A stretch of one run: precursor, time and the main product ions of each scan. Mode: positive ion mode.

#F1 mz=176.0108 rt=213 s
* 86.004 : 518
* 86.995 : 99
* 88.000 : 39
* 95.009 : 1000
* 95.998 : 60
* 97.006 : 58
* 104.015 : 307
* 104.144 : 36
* 116.006 : 231
* 125.009 : 31
* 126.003 : 35

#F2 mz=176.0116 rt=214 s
* 76.998 : 112
* 86.004 : 803
* 86.994 : 231
* 95.009 : 1000
* 96.004 : 256
* 104.015 : 751
* 105.003 : 50
* 107.000 : 121
* 116.005 : 653
* 116.967 : 73
* 125.009 : 235
* 126.012 : 64
* 146.007 : 160
* 146.906 : 50
* 165.032 : 52

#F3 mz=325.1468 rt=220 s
* 155.089 : 58
* 183.075 : 42
* 199.074 : 67
* 208.055 : 45
* 209.062 : 68
* 209.092 : 36
* 211.078 : 358
* 212.047 : 47
* 225.094 : 81
* 226.067 : 35
* 238.062 : 44
* 238.084 : 40
* 239.069 : 314
* 253.086 : 103
* 254.057 : 43
* 255.063 : 138
* 269.044 : 54
* 269.080 : 350
* 270.080 : 49
* 283.099 : 43
* 284.105 : 1000
* 285.115 : 73

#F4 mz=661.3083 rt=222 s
* 159.081 : 53
* 175.077 : 106
* 189.093 : 66
* 203.071 : 49
* 217.095 : 43
* 229.121 : 63
* 271.138 : 61
* 289.103 : 45
* 289.146 : 1000
* 290.147 : 118
* 327.161 : 66
* 355.157 : 111
* 356.145 : 50
* 421.204 : 48
* 487.177 : 80
* 503.206 : 63
* 587.311 : 86
* 588.306 : 44
* 599.310 : 55
* 625.284 : 57
* 643.290 : 117
* 644.301 : 44

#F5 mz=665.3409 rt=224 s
* 173.061 : 296
* 213.095 : 146
* 215.104 : 139
* 231.102 : 140
* 259.103 : 156
* 293.084 : 157
* 347.123 : 168
* 361.150 : 145
* 364.135 : 161
* 365.148 : 166
* 417.205 : 317
* 435.218 : 362
* 437.197 : 153
* 475.251 : 296
* 492.259 : 235
* 493.262 : 500
* 548.313 : 758
* 549.323 : 1000
* 550.326 : 272
* 609.279 : 262
* 629.310 : 193
* 647.317 : 147

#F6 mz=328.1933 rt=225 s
* 95.049 : 57
* 103.055 : 862
* 104.061 : 40
* 105.046 : 54
* 106.047 : 38
* 128.061 : 63
* 131.049 : 1000
* 135.043 : 132
* 152.106 : 33
* 153.115 : 46
* 161.061 : 374
* 167.130 : 97
* 186.067 : 42
* 227.081 : 69
* 255.103 : 73

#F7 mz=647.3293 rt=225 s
* 187.040 : 357
* 199.033 : 298
* 227.075 : 181
* 242.089 : 177
* 280.883 : 177
* 297.142 : 240
* 353.170 : 181
* 359.132 : 209
* 399.122 : 297
* 401.185 : 230
* 436.192 : 232
* 474.255 : 188
* 492.253 : 428
* 493.243 : 261
* 515.250 : 202
* 548.317 : 1000
* 549.323 : 419
* 549.995 : 220
* 573.252 : 274
* 601.313 : 233
* 629.311 : 332
* 647.323 : 361

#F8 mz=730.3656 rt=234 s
* 135.044 : 749
* 139.075 : 339
* 149.023 : 116
* 149.059 : 204
* 151.039 : 1000
* 151.075 : 664
* 152.045 : 86
* 163.075 : 176
* 164.081 : 85
* 165.091 : 389
* 167.070 : 621
* 171.082 : 124
* 179.106 : 248
* 195.100 : 172
* 201.090 : 267
* 217.125 : 99
* 219.104 : 458
* 235.134 : 336
* 339.157 : 747
* 340.163 : 147
* 357.169 : 554
* 358.171 : 126

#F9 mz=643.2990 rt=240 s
* 161.026 : 124
* 179.034 : 275
* 215.071 : 308
* 233.081 : 467
* 234.082 : 64
* 243.099 : 65
* 251.091 : 115
* 253.082 : 74
* 271.093 : 168
* 272.098 : 41
* 289.110 : 150
* 289.144 : 334
* 327.159 : 400
* 328.161 : 46
* 355.143 : 66
* 459.175 : 77
* 487.171 : 213
* 515.167 : 151
* 587.225 : 301
* 588.232 : 118
* 625.283 : 46
* 643.290 : 1000

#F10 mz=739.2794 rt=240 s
* 199.036 : 19
* 204.078 : 17
* 213.051 : 47
* 221.079 : 19
* 243.080 : 17
* 244.099 : 23
* 259.093 : 18
* 268.105 : 18
* 305.087 : 42
* 337.141 : 27
* 338.146 : 42
* 365.095 : 163
* 366.101 : 37
* 518.607 : 19
* 619.225 : 299
* 620.233 : 81
* 678.968 : 40
* 679.150 : 19
* 679.247 : 347
* 680.260 : 168
* 681.272 : 28
* 739.273 : 1000

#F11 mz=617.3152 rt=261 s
* 172.053 : 31
* 225.093 : 53
* 243.101 : 124
* 244.104 : 61
* 253.087 : 134
* 271.095 : 163
* 272.100 : 31
* 289.107 : 218
* 309.148 : 66
* 327.160 : 1000
* 328.162 : 176
* 355.154 : 183
* 561.252 : 40

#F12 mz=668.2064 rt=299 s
* 128.144 : 75
* 140.147 : 40
* 279.040 : 59
* 464.111 : 1000
* 465.115 : 221
* 466.110 : 102

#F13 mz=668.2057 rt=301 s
* 116.055 : 140
* 128.144 : 80
* 140.143 : 33
* 172.116 : 64
* 205.006 : 39
* 279.042 : 58
* 281.040 : 33
* 345.115 : 79
* 464.112 : 1000
* 465.117 : 228
* 466.114 : 552

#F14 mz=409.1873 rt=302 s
* 79.051 : 33
* 86.099 : 42
* 89.041 : 45
* 116.055 : 795
* 117.055 : 45
* 128.145 : 64
* 130.077 : 73
* 172.116 : 1000
* 204.088 : 604
* 205.091 : 42
* 375.139 : 36

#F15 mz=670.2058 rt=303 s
* 116.054 : 59
* 128.145 : 86
* 172.117 : 125
* 205.007 : 82
* 219.022 : 34
* 464.115 : 183
* 465.116 : 248
* 466.113 : 1000
* 467.112 : 166
* 468.111 : 168

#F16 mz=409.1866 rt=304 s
* 89.043 : 76
* 116.053 : 1000
* 118.067 : 67
* 128.146 : 76
* 130.068 : 49
* 148.028 : 36
* 161.099 : 88
* 167.064 : 38
* 172.118 : 993
* 173.116 : 57
* 204.087 : 728
* 205.089 : 68
* 340.805 : 38
* 351.190 : 68

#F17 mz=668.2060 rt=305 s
* 116.054 : 118
* 128.145 : 88
* 172.117 : 62
* 205.007 : 35
* 219.024 : 31
* 227.044 : 66
* 279.041 : 51
* 281.036 : 34
* 345.114 : 61
* 464.112 : 1000
* 465.116 : 204
* 466.113 : 321

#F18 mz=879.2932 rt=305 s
* 116.054 : 251
* 128.145 : 54
* 172.116 : 413
* 173.118 : 30
* 286.039 : 39
* 471.106 : 1000
* 472.109 : 243
* 473.105 : 226

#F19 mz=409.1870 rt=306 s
* 86.085 : 56
* 89.040 : 51
* 91.969 : 58
* 114.031 : 86
* 116.042 : 93
* 116.053 : 104
* 128.144 : 158
* 148.025 : 78
* 172.114 : 1000
* 173.115 : 65
* 180.995 : 93
* 204.028 : 64
* 204.061 : 159
* 204.086 : 760
* 205.091 : 169
* 312.184 : 75
* 328.304 : 63

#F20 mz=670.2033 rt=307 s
* 116.052 : 99
* 128.143 : 60
* 172.114 : 109
* 205.006 : 82
* 207.003 : 40
* 236.998 : 38
* 251.013 : 63
* 281.042 : 51
* 464.110 : 132
* 465.109 : 170
* 466.109 : 1000
* 467.113 : 200
* 468.107 : 212

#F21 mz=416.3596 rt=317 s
* 79.022 : 1000
* 79.056 : 167
* 81.021 : 80
* 93.072 : 135
* 97.101 : 108
* 100.077 : 67
* 114.095 : 125
* 123.118 : 81
* 125.135 : 63
* 128.108 : 116
* 139.115 : 92
* 156.992 : 59
* 163.155 : 81
* 211.213 : 66
* 219.219 : 85
* 226.221 : 80
* 240.225 : 60
* 282.290 : 68
* 303.302 : 107
* 321.314 : 346
* 338.339 : 716
* 339.347 : 114

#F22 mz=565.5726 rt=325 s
* 281.295 : 130
* 282.280 : 958
* 283.284 : 166
* 284.294 : 33
* 299.306 : 246
* 300.307 : 50
* 309.324 : 196
* 310.312 : 1000
* 311.313 : 143
* 327.339 : 306
* 328.337 : 43
* 565.568 : 374

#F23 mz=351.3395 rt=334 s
* 99.056 : 126
* 127.086 : 74
* 154.988 : 36
* 162.942 : 64
* 170.918 : 125
* 184.024 : 64
* 324.192 : 32
* 351.336 : 1000

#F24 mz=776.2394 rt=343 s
* 73.047 : 366
* 91.059 : 286
* 149.046 : 189
* 167.054 : 367
* 225.046 : 480
* 239.103 : 134
* 266.998 : 237
* 281.051 : 369
* 283.028 : 203
* 284.033 : 148
* 285.004 : 850
* 286.009 : 137
* 297.082 : 246
* 299.063 : 985
* 303.016 : 166
* 355.068 : 1000
* 356.078 : 243
* 359.027 : 343
* 371.104 : 716
* 429.087 : 592
* 430.094 : 148
* 445.116 : 187

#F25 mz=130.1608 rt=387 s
* 74.924 : 53
* 116.970 : 219
* 130.159 : 1000

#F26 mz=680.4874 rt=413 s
* 251.041 : 73
* 327.081 : 220
* 328.083 : 36
* 363.170 : 52
* 383.142 : 406
* 384.153 : 52
* 439.203 : 555
* 440.217 : 124
* 495.207 : 42
* 495.269 : 837
* 496.268 : 299
* 551.331 : 590
* 552.335 : 158
* 553.314 : 32
* 607.398 : 662
* 608.400 : 231
* 663.460 : 1000
* 664.457 : 345
* 665.462 : 65

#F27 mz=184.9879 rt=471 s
* 83.060 : 80
* 84.948 : 143
* 93.955 : 254
* 96.936 : 74
* 98.964 : 68
* 115.961 : 48
* 116.971 : 1000
* 121.961 : 77
* 126.968 : 68
* 143.954 : 63
* 152.929 : 106
* 155.977 : 49
* 156.927 : 110
* 171.974 : 54
* 180.985 : 86

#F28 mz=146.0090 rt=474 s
* 70.959 : 306
* 71.928 : 388
* 72.939 : 229
* 82.994 : 122
* 88.916 : 193
* 88.970 : 199
* 90.945 : 503
* 95.011 : 147
* 100.939 : 167
* 106.925 : 280
* 106.975 : 150
* 106.993 : 100
* 108.958 : 318
* 114.988 : 117
* 116.909 : 642
* 118.924 : 133
* 123.963 : 182
* 130.967 : 174
* 132.927 : 131
* 134.921 : 1000
* 135.931 : 102
* 138.007 : 104

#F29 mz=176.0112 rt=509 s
* 77.000 : 131
* 85.888 : 50
* 86.003 : 408
* 86.028 : 37
* 86.995 : 58
* 88.005 : 93
* 94.093 : 62
* 95.009 : 1000
* 96.003 : 160
* 104.014 : 806
* 107.002 : 103
* 107.990 : 64
* 116.006 : 448
* 116.994 : 35
* 117.997 : 57
* 119.992 : 40
* 125.013 : 198
* 156.980 : 59

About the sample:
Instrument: Maxis II HD Bruker q-TOF
Study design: A spectral library of natural product standards from the NIH NGC collection, analysed by untargeted LC-MS/MS in positive ionization mode. Each run is a pooled well of pure compounds from a 96-well plate, so there are no experimental groups to compare.
Material: (2S)-2-[2-(1,3-benzodioxol-5-yl)ethyl]-4-methoxy-2,3-dihydropyran-6-one
Run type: standard
Study: NIH NGC Natural Products 2406 Standards analyzed by untargeted LC-MS/MS in positive ionization mode - part 1
